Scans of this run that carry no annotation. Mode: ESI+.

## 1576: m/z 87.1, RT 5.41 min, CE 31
m/z Intensity
69.1 80
57.1 7
55.2 100

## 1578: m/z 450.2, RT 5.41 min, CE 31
m/z Intensity
432.9 100
432.2 8
361.0 7
288.9 40
216.8 12
145.0 18

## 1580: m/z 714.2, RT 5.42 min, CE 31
m/z Intensity
584.9 67
584.0 5
529.0 100
528.3 22
473.0 46

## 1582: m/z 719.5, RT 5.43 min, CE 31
m/z Intensity
702.3 7
701.3 27
700.6 5
663.4 4
442.4 20
441.3 100
371.2 5
370.3 26

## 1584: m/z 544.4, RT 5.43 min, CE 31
m/z Intensity
527.3 5
526.3 100
184.1 32

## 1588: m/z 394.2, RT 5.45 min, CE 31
m/z Intensity
377.3 100
359.4 8
285.3 77
267.3 49
257.3 6
243.3 4
201.1 9
187.2 5
185.2 4
175.2 4
161.1 3

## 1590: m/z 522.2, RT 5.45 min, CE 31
m/z Intensity
504.9 100
503.6 4
433.0 12
361.1 10
360.4 4
289.1 40
288.3 6
216.8 11

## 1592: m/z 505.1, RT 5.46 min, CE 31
m/z Intensity
487.9 48
487.3 73
486.5 87
477.2 88
473.2 100
472.3 82
471.3 57
459.3 44
455.4 50
445.1 100
430.7 55
338.5 66
337.5 85
336.4 76

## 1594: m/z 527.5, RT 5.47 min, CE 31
m/z Intensity
527.5 75
518.0 8
514.5 5
510.2 19
509.0 100
508.2 7
492.2 5
481.3 6
456.5 6
455.3 5
274.1 7
267.0 11
219.0 5
217.0 16

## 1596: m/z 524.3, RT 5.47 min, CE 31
m/z Intensity
507.1 10
506.0 100
505.1 8
434.0 7
433.3 4
361.9 8
360.8 4
290.0 22
289.1 18
288.4 5
217.9 3
217.0 6
216.1 4

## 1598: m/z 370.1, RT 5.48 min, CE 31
m/z Intensity
353.2 100
335.3 16
261.3 44
243.2 11

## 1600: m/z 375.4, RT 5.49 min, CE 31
m/z Intensity
365.8 26
358.2 19
357.2 100
356.1 29
347.3 20
345.1 22
343.2 33
342.3 23
339.3 53
301.1 23
277.3 25
249.2 22
235.3 29
151.0 24

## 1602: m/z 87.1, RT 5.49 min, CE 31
m/z Intensity
69.1 60
57.2 11
55.1 100

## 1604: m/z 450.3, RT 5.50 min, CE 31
m/z Intensity
438.3 5
433.1 100
432.4 16
431.5 6
418.5 4
417.2 6
361.1 7
360.3 3
288.9 38
216.8 14
215.9 3
145.0 21

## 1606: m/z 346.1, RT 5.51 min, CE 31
m/z Intensity
329.1 100
313.0 4
311.2 22

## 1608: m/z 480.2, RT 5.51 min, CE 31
m/z Intensity
462.2 3
339.3 100

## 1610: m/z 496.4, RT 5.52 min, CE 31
m/z Intensity
478.4 100
184.1 32

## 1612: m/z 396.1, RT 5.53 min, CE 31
m/z Intensity
396.4 26
379.3 57
378.2 28
377.5 37
364.3 44
363.2 69
324.4 57
323.3 26
321.2 32
268.9 34
265.0 27
153.1 100
135.1 27
134.2 55

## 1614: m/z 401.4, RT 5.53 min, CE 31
m/z Intensity
392.7 39
384.4 100
383.5 69
382.6 64
381.7 26
369.3 54
368.1 20
353.0 15
340.8 37
291.0 19
283.5 20
282.3 19
281.2 24
232.3 15

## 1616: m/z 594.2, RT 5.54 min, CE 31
m/z Intensity
577.0 100
505.2 9
504.5 7
432.9 20
360.9 16
360.2 3
289.0 56
288.3 8
216.9 9
216.0 4

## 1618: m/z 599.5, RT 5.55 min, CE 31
m/z Intensity
599.5 63
581.1 100
580.4 21
567.4 13
559.7 11
548.5 6
527.5 41
509.2 11
363.9 12
324.4 7
294.5 11
289.8 11
256.6 7
216.5 12

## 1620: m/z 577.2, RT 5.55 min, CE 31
m/z Intensity
577.5 64
559.4 96
558.5 86
542.5 63
534.7 69
532.9 70
530.3 54
520.1 100
517.1 58
516.1 70
502.2 59
473.3 64
377.7 53
265.2 84

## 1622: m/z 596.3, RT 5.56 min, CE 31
m/z Intensity
578.1 100
577.0 54
505.9 9
504.9 4
433.9 9
432.9 15
361.9 9
361.0 15
290.0 21
289.0 39
288.3 5
217.1 9

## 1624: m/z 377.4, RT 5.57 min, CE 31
m/z Intensity
360.3 31
359.6 86
358.9 100
345.4 53
341.3 14
319.2 15
305.4 14
300.2 19
297.6 15
289.5 25
275.2 13
247.3 20
166.1 26
150.1 8

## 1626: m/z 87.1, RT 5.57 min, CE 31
m/z Intensity
69.1 76
57.2 10
55.1 100

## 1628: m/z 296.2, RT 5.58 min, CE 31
m/z Intensity
279.2 100
261.2 10
243.2 7

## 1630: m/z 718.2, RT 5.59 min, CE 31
m/z Intensity
699.2 8
577.4 100
456.3 5

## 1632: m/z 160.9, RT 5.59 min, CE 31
m/z Intensity
143.0 7
142.0 4
129.1 100
128.2 7

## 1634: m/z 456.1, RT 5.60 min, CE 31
m/z Intensity
439.1 100

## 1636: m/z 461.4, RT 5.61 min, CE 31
m/z Intensity
461.3 7
451.4 4
444.1 12
442.9 21
432.5 7
429.2 11
415.1 5
414.2 4
406.4 17
405.3 71
338.4 20
337.3 100
324.4 4
198.2 13

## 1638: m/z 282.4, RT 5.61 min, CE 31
m/z Intensity
282.3 11
265.2 8
264.2 3
263.2 3
251.1 4
250.0 8
247.3 4
212.1 7
211.1 45
210.2 34
209.6 3
170.1 8
135.2 9
134.1 100

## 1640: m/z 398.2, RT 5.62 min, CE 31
m/z Intensity
381.2 49
380.3 24
379.3 63
371.2 29
369.2 25
367.0 100
365.2 98
353.3 24
341.3 34
339.1 33
337.1 36
325.1 23
309.1 36
293.2 55

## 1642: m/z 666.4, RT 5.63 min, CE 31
m/z Intensity
649.0 100
647.7 3
577.1 11
576.3 4
504.8 26
503.6 3
432.9 36
431.3 12
360.9 26
360.1 8
288.9 81
216.9 12
216.1 4

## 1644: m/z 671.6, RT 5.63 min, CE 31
m/z Intensity
653.8 31
653.1 100
652.3 41
640.7 18
639.9 33
635.4 20
600.5 32
599.5 55
554.0 21
367.4 90
363.1 27
309.1 30
292.2 30
290.6 18

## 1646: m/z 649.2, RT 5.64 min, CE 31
m/z Intensity
647.6 100
632.2 14
631.3 19
630.4 26
621.4 21
617.5 14
616.5 17
604.4 13
603.4 26
591.3 11
589.3 24
395.3 17
394.5 12
321.3 44

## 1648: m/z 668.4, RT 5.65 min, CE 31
m/z Intensity
651.1 7
650.1 100
649.3 18
578.0 12
506.0 15
505.3 11
433.8 23
432.8 15
361.9 14
361.0 14
289.9 29
289.0 38
288.4 7
216.7 8

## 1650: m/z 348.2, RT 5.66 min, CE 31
m/z Intensity
343.1 5
331.1 100
329.3 10
317.1 4
305.2 4
291.1 6
277.1 8
263.2 5

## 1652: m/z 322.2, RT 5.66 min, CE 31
m/z Intensity
305.3 100
287.3 15
269.3 12
235.2 4
221.2 10
207.2 7
203.2 3
177.2 4
167.2 3
161.1 4

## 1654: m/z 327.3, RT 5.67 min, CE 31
m/z Intensity
327.5 17
310.3 41
309.3 100
299.3 17
295.0 47
277.3 15
253.1 25
250.9 18
215.2 16
201.2 26
199.3 14
185.2 15
177.3 12
175.2 12

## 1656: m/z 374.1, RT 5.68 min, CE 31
m/z Intensity
357.2 100
356.5 13
355.2 13
344.9 4
343.2 3
342.5 5
341.1 13
339.2 30
327.1 6
317.2 3
301.3 4

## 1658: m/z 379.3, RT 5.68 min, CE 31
m/z Intensity
370.6 11
362.4 19
361.2 100
360.4 18
348.5 6
347.3 7
346.3 20
343.3 7
319.2 9
289.1 25
279.1 11
217.1 7
216.3 9
144.6 12

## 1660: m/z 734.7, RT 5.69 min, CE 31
m/z Intensity
733.1 39
716.7 46
715.6 100
703.5 33
702.6 38
701.6 75
701.0 34
697.8 34
687.3 35
673.3 49
658.0 38
427.4 55
425.5 58
343.1 58

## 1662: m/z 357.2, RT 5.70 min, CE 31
m/z Intensity
339.3 73
338.3 5
325.2 4
324.2 5
283.1 56
265.3 100
247.3 39
135.2 3

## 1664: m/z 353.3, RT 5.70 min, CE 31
m/z Intensity
353.4 44
351.4 32
338.4 52
337.6 29
335.3 85
334.3 45
321.3 93
311.3 100
303.4 34
297.2 52
257.2 32
245.1 28
175.1 36
158.0 42

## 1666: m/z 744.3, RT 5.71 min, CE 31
m/z Intensity
711.6 5
683.4 7
603.5 100

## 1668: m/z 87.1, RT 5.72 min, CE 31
m/z Intensity
69.2 58
57.2 8
55.1 100

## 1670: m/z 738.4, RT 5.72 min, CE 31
m/z Intensity
721.2 96
720.5 19
648.9 20
577.1 23
576.2 6
575.6 4
504.9 36
504.2 14
432.8 57
360.9 42
359.8 7
288.9 100
288.3 18
216.7 3

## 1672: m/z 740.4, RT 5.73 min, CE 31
m/z Intensity
722.2 34
721.2 100
720.5 22
649.0 15
577.3 10
576.7 14
505.9 9
505.0 26
504.2 8
433.0 28
432.4 14
360.8 29
290.1 11
288.9 61

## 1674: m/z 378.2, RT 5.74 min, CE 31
m/z Intensity
360.9 100
359.3 6
346.3 12
288.9 18
261.3 11
260.7 9
225.1 16
224.0 8
217.1 6
216.5 18
189.4 6
180.9 16
145.2 7
144.6 6

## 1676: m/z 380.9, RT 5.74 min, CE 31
m/z Intensity
363.4 8
349.4 7
348.4 7
335.3 4
313.2 15
263.8 6
263.1 10
236.3 5
227.8 34
227.1 5
201.2 8
200.2 100
191.9 25
164.3 24

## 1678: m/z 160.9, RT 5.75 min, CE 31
m/z Intensity
143.0 9
142.1 4
133.1 3
129.0 100
128.2 8

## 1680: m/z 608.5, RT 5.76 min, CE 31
m/z Intensity
591.2 100
590.6 22
589.5 3
559.4 10

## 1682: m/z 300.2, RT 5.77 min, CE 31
m/z Intensity
283.1 100

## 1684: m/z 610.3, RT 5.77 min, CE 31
m/z Intensity
593.4 19
592.2 100
591.2 85
575.5 5
561.3 4
560.2 6
371.1 3
356.1 5
355.0 40
281.1 4
267.0 8

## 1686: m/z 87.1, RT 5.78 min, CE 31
m/z Intensity
69.2 63
57.2 8
55.1 100

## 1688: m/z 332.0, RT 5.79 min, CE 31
m/z Intensity
317.1 4
316.3 6
315.3 100
314.4 9
313.1 26
303.1 6
301.0 5
300.1 4
299.0 59
287.0 3
285.1 6

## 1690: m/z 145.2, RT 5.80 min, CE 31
m/z Intensity
127.0 49
103.2 5
86.2 7
85.1 100

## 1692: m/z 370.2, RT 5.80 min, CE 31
m/z Intensity
363.1 15
353.2 14
352.2 18
351.2 70
341.3 14
339.1 16
338.3 16
337.1 34
327.1 15
311.2 30
308.3 17
305.3 23
301.3 100
279.3 16

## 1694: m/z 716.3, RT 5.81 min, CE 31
m/z Intensity
683.2 5
642.7 3
575.4 100

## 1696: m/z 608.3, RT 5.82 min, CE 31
m/z Intensity
591.5 5
590.3 100
589.3 34
588.4 3
575.4 13
574.5 4
558.4 7
557.3 4
547.5 4
351.2 4
340.4 6
339.4 7
295.2 5
285.4 4

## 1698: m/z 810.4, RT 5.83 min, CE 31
m/z Intensity
793.1 60
751.5 14
749.3 18
721.1 15
649.1 14
648.3 14
577.2 25
552.3 22
551.1 11
504.9 52
433.0 41
432.1 19
361.0 35
288.9 100

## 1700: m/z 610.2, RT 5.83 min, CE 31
m/z Intensity
592.3 100
591.4 51
577.3 4
560.4 5
355.1 5

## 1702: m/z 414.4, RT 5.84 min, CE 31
m/z Intensity
397.4 8
396.4 5
395.3 11
383.2 5
381.2 13
371.2 10
369.3 8
321.3 10
305.2 5
302.2 18
301.2 100
295.2 6
189.1 8
171.0 8

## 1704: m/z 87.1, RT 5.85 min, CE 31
m/z Intensity
69.1 49
57.2 9
55.1 100

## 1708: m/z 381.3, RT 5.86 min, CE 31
m/z Intensity
364.0 14
363.0 90
349.4 94
348.3 91
345.2 100
339.1 32
337.1 17
320.7 10
319.3 11
306.0 13
233.4 12
221.3 14
200.8 12
109.3 11

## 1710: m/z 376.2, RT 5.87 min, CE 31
m/z Intensity
376.3 4
359.2 100
358.6 14
357.2 6
347.1 7
345.4 4
343.1 5
340.9 5
330.8 5
265.2 9
248.2 4

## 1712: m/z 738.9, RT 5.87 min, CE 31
m/z Intensity
721.0 100
719.6 57
707.5 35
705.5 57
695.3 96
694.6 30
693.5 46
691.3 29
677.7 40
473.3 47
432.9 29
347.3 41
345.3 35
289.1 34

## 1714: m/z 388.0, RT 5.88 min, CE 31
m/z Intensity
388.0 32
371.4 67
370.5 53
369.4 93
359.1 100
357.1 23
356.2 41
355.1 88
345.2 20
341.2 32
331.2 19
327.1 39
319.2 18
296.4 19

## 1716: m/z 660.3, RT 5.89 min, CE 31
m/z Intensity
642.9 43
641.6 100
629.6 28
628.6 44
627.5 98
615.2 25
614.1 29
607.5 29
585.6 36
421.3 38
409.4 27
407.3 42
349.4 22
321.3 32

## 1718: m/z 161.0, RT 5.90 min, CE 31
m/z Intensity
143.1 3
129.0 100
128.2 4

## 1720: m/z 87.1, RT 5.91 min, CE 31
m/z Intensity
69.2 64
57.2 8
55.1 100

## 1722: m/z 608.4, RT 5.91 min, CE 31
m/z Intensity
591.2 100
590.4 28
589.2 4
575.2 5
559.5 11
549.4 6
547.2 3
337.3 4

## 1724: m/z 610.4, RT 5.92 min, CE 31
m/z Intensity
593.3 59
592.3 100
591.4 14
575.5 19
561.4 5
560.4 3
549.3 3
356.0 4
355.0 14
339.2 20
311.4 19

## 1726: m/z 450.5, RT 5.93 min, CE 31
m/z Intensity
433.0 100
432.3 20
431.3 17
421.2 12
419.4 12
418.4 18
417.4 21
361.0 12
308.4 8
289.1 23
288.5 10
216.7 12
197.1 21
145.0 19

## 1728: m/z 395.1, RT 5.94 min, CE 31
m/z Intensity
265.0 18
264.3 8
153.1 100

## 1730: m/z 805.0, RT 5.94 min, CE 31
m/z Intensity
803.1 100
796.7 43
787.7 50
772.5 86
771.6 45
757.4 61
754.6 90
745.1 73
743.9 45
738.9 45
673.5 58
565.5 52
507.1 65
473.2 47

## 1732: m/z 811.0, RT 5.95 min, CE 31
m/z Intensity
417.3 100

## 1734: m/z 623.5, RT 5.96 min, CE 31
m/z Intensity
587.3 4
475.2 3
426.3 100
370.1 15
314.1 6

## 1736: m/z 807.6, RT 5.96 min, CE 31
m/z Intensity
805.7 44
762.6 50
761.2 43
760.0 38
727.3 52
725.4 66
662.2 100
646.2 42
626.5 54
609.5 46
608.8 94
467.9 39
264.5 69
262.4 42

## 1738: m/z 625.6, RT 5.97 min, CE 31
m/z Intensity
589.2 3
428.3 48
427.4 100
426.5 42
372.1 6
371.3 18
370.3 6
315.2 4

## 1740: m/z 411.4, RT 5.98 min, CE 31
m/z Intensity
393.4 22
392.5 25
382.7 14
380.8 14
379.7 20
378.9 57
368.9 14
366.0 15
365.0 32
352.0 15
350.9 100
350.2 26
324.4 11
317.3 15

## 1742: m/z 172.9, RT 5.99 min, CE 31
m/z Intensity
141.1 100

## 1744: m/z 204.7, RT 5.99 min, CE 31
m/z Intensity
187.0 22
186.1 21
179.0 21
177.2 3
176.2 4
173.0 7
172.0 7
170.0 5
163.2 3
161.0 100
160.0 11
154.2 3
126.1 3
84.2 4

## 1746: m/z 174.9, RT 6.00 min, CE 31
m/z Intensity
143.0 100

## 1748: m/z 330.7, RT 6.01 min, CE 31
m/z Intensity
316.5 9
298.8 100
297.7 34

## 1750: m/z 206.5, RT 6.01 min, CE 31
m/z Intensity
192.1 9
191.2 19
189.1 30
188.1 31
179.2 34
178.3 9
177.1 15
175.1 17
174.0 100
163.1 15
162.0 8
161.1 10
151.0 6
150.0 7

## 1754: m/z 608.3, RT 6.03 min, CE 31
m/z Intensity
591.2 100
590.5 28
589.2 18
588.6 3
574.7 3
573.4 7
559.5 13
558.8 3

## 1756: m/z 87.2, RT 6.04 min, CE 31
m/z Intensity
69.1 81
57.1 8
55.1 100

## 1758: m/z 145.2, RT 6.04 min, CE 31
m/z Intensity
127.1 48
103.1 5
101.0 9
86.1 7
85.1 100

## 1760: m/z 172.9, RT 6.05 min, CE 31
m/z Intensity
141.0 100

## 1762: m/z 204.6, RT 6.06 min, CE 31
m/z Intensity
187.1 86
186.0 100
179.0 18
177.0 5
176.2 4
173.0 9
171.9 17
170.1 18
168.9 22
161.0 74
160.0 8
159.1 4
84.1 5
60.2 7

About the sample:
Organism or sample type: Rattus norvegicus
Mass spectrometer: Thermo Q Exactive Orbitrap
Sample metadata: material: brain tissue; method: positive mode, reversed phase C18-PFP; chromatography: Reversed phase; ACE Excel 2 C18-PFP (100 x 2.1mm, 2um)
Dataset: Cocaine administration and withdrawal
Repository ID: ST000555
